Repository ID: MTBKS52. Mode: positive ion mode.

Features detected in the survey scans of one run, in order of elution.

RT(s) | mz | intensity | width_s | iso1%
855 | 241.882 | 1.8e1 | 5 | -
856 | 140.993 | 4.7e1 | 7 | -
856 | 417.239 | 2.7e1 | 6 | -
856 | 312.262 | 2.4e1 | 4 | -
856 | 245.884 | 2.3e1 | 4 | -
856 | 550.415 | 3.4e1 | 8 | -
856 | 145.960 | 2.5e1 | 6 | -
856 | 142.990 | 2.3e1 | 5 | -
857 | 158.959 | 1.6e1 | 9 | -
857 | 110.022 | 1.6e1 | 4 | -
857 | 141.986 | 3.3e1 | 4 | -
858 | 182.964 | 3.3e1 | 3 | -
858 | 633.423 | 6.3e1 | 4 | -
858 | 483.278 | 5.5e1 | 5 | -
858 | 617.417 | 5.4e1 | 4 | -
858 | 616.419 | 3.7e1 | 6 | -
858 | 290.611 | 3.3e1 | 7 | 27
859 | 599.413 | 5.4e1 | 5 | -
859 | 537.198 | 2.7e1 | 9 | -
859 | 506.265 | 2.8e1 | 5 | -
859 | 578.202 | 1.9e1 | 6 | -
860 | 241.891 | 2.0e1 | 9 | -
860 | 284.914 | 1.7e1 | 3 | -
860 | 271.598 | 1.6e1 | 4 | -
861 | 312.265 | 3.1e1 | 4 | -
861 | 270.599 | 4.8e1 | 20 | -
861 | 417.248 | 2.5e1 | 4 | -
861 | 484.285 | 1.5e1 | 4 | -
862 | 245.878 | 2.2e1 | 5 | -
862 | 165.989 | 1.8e1 | 14 | -
862 | 606.600 | 1.4e1 | 5 | -
862 | 110.018 | 2.4e1 | 16 | -
862 | 966.536 | 1.8e1 | 4 | -
862 | 511.239 | 1.7e1 | 4 | -
863 | 143.960 | 6.2e1 | 14 | -
863 | 186.981 | 3.0e1 | 3 | -
863 | 526.437 | 1.7e1 | 5 | -
863 | 468.454 | 1.6e1 | 3 | -
863 | 541.188 | 6.2e1 | 5 | -
864 | 443.340 | 2.0e1 | 4 | -
864 | 269.094 | 1.4e1 | 6 | -
865 | 965.541 | 3.8e1 | 6 | -
865 | 312.265 | 4.1e1 | 5 | -
865 | 578.211 | 2.6e1 | 5 | -
865 | 245.883 | 2.3e1 | 4 | -
865 | 966.521 | 2.1e1 | 4 | -
865 | 480.446 | 1.4e1 | 5 | -
865 | 687.118 | 1.4e1 | 4 | -
866 | 243.889 | 4.3e1 | 2 | -
866 | 284.917 | 1.9e1 | 7 | -
866 | 271.100 | 5.1e1 | 7 | -
866 | 422.391 | 2.4e1 | 9 | -
867 | 291.608 | 2.9e1 | 3 | -
867 | 466.441 | 1.8e1 | 6 | -
867 | 467.271 | 5.1e1 | 3 | -
867 | 449.258 | 3.6e1 | 5 | -
867 | 685.121 | 1.9e1 | 10 | -
867 | 550.537 | 1.6e1 | 3 | -
867 | 534.510 | 1.4e1 | 3 | -
868 | 184.986 | 6.1e1 | 35 | -
868 | 111.522 | 5.5e1 | 12 | -
868 | 113.016 | 3.7e1 | 6 | -
868 | 115.968 | 2.7e1 | 10 | -
868 | 485.284 | 1.9e1 | 4 | -
868 | 271.595 | 1.9e1 | 7 | -
868 | 540.551 | 1.4e1 | 3 | -
868 | 186.982 | 3.7e1 | 6 | -
869 | 506.257 | 3.5e1 | 12 | -
869 | 536.181 | 2.0e1 | 5 | -
869 | 538.531 | 1.7e1 | 7 | -
869 | 304.977 | 1.7e1 | 5 | -
869 | 608.615 | 1.4e1 | 5 | -
869 | 966.539 | 2.4e1 | 4 | 67
870 | 367.194 | 4.9e1 | 5 | -
870 | 291.613 | 2.4e1 | 5 | -
871 | 141.960 | 2.6e1 | 5 | -
871 | 223.986 | 2.0e1 | 3 | -
871 | 272.091 | 1.7e1 | 7 | -
871 | 613.217 | 1.6e1 | 3 | -
871 | 243.885 | 5.3e1 | 16 | -
872 | 112.518 | 3.8e1 | 31 | -
872 | 536.198 | 2.9e1 | 6 | -
872 | 578.193 | 2.8e1 | 7 | -
872 | 987.505 | 2.1e1 | 6 | -
872 | 480.460 | 1.7e1 | 4 | -
872 | 492.458 | 1.7e1 | 4 | -
872 | 144.980 | 1.5e1 | 4 | -
872 | 101.011 | 1.4e1 | 5 | -
872 | 537.191 | 3.4e1 | 8 | -
873 | 182.969 | 3.6e1 | 7 | -
873 | 1023.467 | 2.7e1 | 5 | -
873 | 245.881 | 2.4e1 | 4 | -
873 | 143.963 | 5.8e1 | 8 | -
873 | 184.984 | 5.6e1 | 5 | -
873 | 141.987 | 3.5e1 | 7 | -
873 | 101.506 | 1.4e1 | 19 | -
874 | 142.989 | 2.7e1 | 3 | -
874 | 539.701 | 1.4e1 | 4 | -
874 | 269.099 | 2.3e1 | 14 | -
874 | 576.552 | 1.7e1 | 3 | -
874 | 110.021 | 1.7e1 | 5 | -
875 | 291.613 | 3.1e1 | 6 | -
875 | 512.224 | 2.6e1 | 6 | -
875 | 641.112 | 2.0e1 | 12 | -
875 | 562.318 | 1.6e1 | 9 | -
875 | 686.128 | 1.5e1 | 5 | -
875 | 542.198 | 3.5e1 | 10 | -
875 | 685.145 | 2.9e1 | 5 | -
876 | 449.260 | 5.3e1 | 2 | -
876 | 111.519 | 4.9e1 | 7 | -
876 | 641.125 | 2.3e1 | 4 | -
876 | 538.197 | 2.2e1 | 13 | -
876 | 496.494 | 1.9e1 | 3 | -
876 | 522.500 | 1.4e1 | 4 | -
877 | 312.262 | 5.2e1 | 10 | -
877 | 618.594 | 1.8e1 | 4 | -
877 | 417.249 | 1.6e1 | 5 | -
877 | 518.481 | 1.4e1 | 8 | -
877 | 485.287 | 3.5e1 | 5 | -
877 | 512.747 | 1.5e1 | 3 | -
877 | 503.722 | 1.5e1 | 3 | -
878 | 271.601 | 2.2e1 | 9 | -
878 | 989.535 | 1.9e1 | 4 | -
879 | 520.483 | 2.2e1 | 3 | -
879 | 543.190 | 3.5e1 | 5 | 29
879 | 511.738 | 2.5e1 | 3 | -
879 | 142.989 | 2.2e1 | 5 | -
879 | 241.886 | 2.0e1 | 6 | -
879 | 450.267 | 1.6e1 | 4 | -
879 | 492.463 | 1.6e1 | 3 | -
880 | 683.364 | 6.9e1 | 4 | -
880 | 721.374 | 3.9e1 | 4 | 47
880 | 536.180 | 3.3e1 | 8 | -
880 | 622.623 | 1.7e1 | 7 | -
880 | 594.607 | 1.6e1 | 3 | -
880 | 367.630 | 6.8e1 | 2 | -
880 | 588.250 | 6.3e1 | 4 | -
880 | 1318.664 | 6.0e1 | 3 | -
880 | 721.389 | 4.0e1 | 4 | -
880 | 968.553 | 2.6e1 | 7 | -
880 | 360.115 | 2.4e1 | 3 | -
880 | 408.658 | 1.6e1 | 3 | -
880 | 682.146 | 1.4e1 | 4 | -
880 | 676.677 | 1.4e1 | 6 | -
881 | 589.251 | 4.9e1 | 4 | -
881 | 639.128 | 4.8e1 | 5 | -
881 | 141.987 | 3.2e1 | 3 | -
881 | 726.483 | 2.0e1 | 7 | -
881 | 829.389 | 1.5e1 | 4 | -
881 | 531.398 | 1.5e1 | 4 | -
881 | 509.477 | 1.4e1 | 5 | -
881 | 186.985 | 3.1e1 | 7 | -
881 | 1025.464 | 1.8e1 | 4 | -
881 | 513.220 | 1.7e1 | 4 | -
881 | 534.489 | 1.6e1 | 4 | -
881 | 830.868 | 1.3e1 | 3 | -
882 | 503.710 | 1.8e1 | 3 | -
882 | 948.523 | 1.4e1 | 7 | -
882 | 731.442 | 3.6e1 | 8 | 68
882 | 503.225 | 3.3e1 | 12 | -
882 | 496.489 | 2.8e1 | 5 | -
883 | 507.267 | 6.0e1 | 5 | -
883 | 511.731 | 3.5e1 | 8 | -
883 | 1122.367 | 1.6e1 | 5 | -
883 | 538.193 | 2.8e1 | 3 | 54
883 | 284.923 | 2.4e1 | 5 | -
883 | 537.520 | 1.6e1 | 4 | -
883 | 686.131 | 1.6e1 | 6 | -
883 | 604.590 | 1.5e1 | 4 | -
883 | 780.815 | 1.4e1 | 6 | -
883 | 1505.732 | 1.4e1 | 5 | -
884 | 312.267 | 6.8e1 | 7 | -
884 | 987.519 | 6.5e1 | 15 | -
884 | 639.120 | 4.2e1 | 6 | -
884 | 543.189 | 3.7e1 | 4 | -
884 | 271.594 | 3.2e1 | 11 | -
884 | 508.487 | 3.0e1 | 11 | -
884 | 641.113 | 2.9e1 | 7 | -
884 | 613.220 | 1.6e1 | 10 | -
884 | 338.343 | 1.4e1 | 9 | -
884 | 468.467 | 1.4e1 | 6 | -
884 | 1077.380 | 1.3e1 | 9 | -
884 | 449.267 | 7.1e1 | 23 | -
884 | 987.527 | 5.5e1 | 7 | -
884 | 512.237 | 4.9e1 | 3 | -
884 | 989.516 | 2.7e1 | 7 | -
885 | 537.193 | 4.4e1 | 13 | -
885 | 606.602 | 2.3e1 | 2 | -
885 | 245.885 | 2.1e1 | 3 | -
885 | 967.556 | 7.0e1 | 2 | 49
885 | 290.611 | 6.5e1 | 17 | -
885 | 502.224 | 4.6e1 | 14 | -
885 | 685.125 | 4.3e1 | 13 | -
885 | 578.193 | 4.2e1 | 9 | -
885 | 947.540 | 4.0e1 | 10 | -
885 | 182.966 | 3.9e1 | 3 | -
886 | 312.263 | 6.9e1 | 12 | -
886 | 540.697 | 2.4e1 | 5 | -
886 | 1021.454 | 6.4e1 | 7 | 73
886 | 512.227 | 4.3e1 | 6 | 52
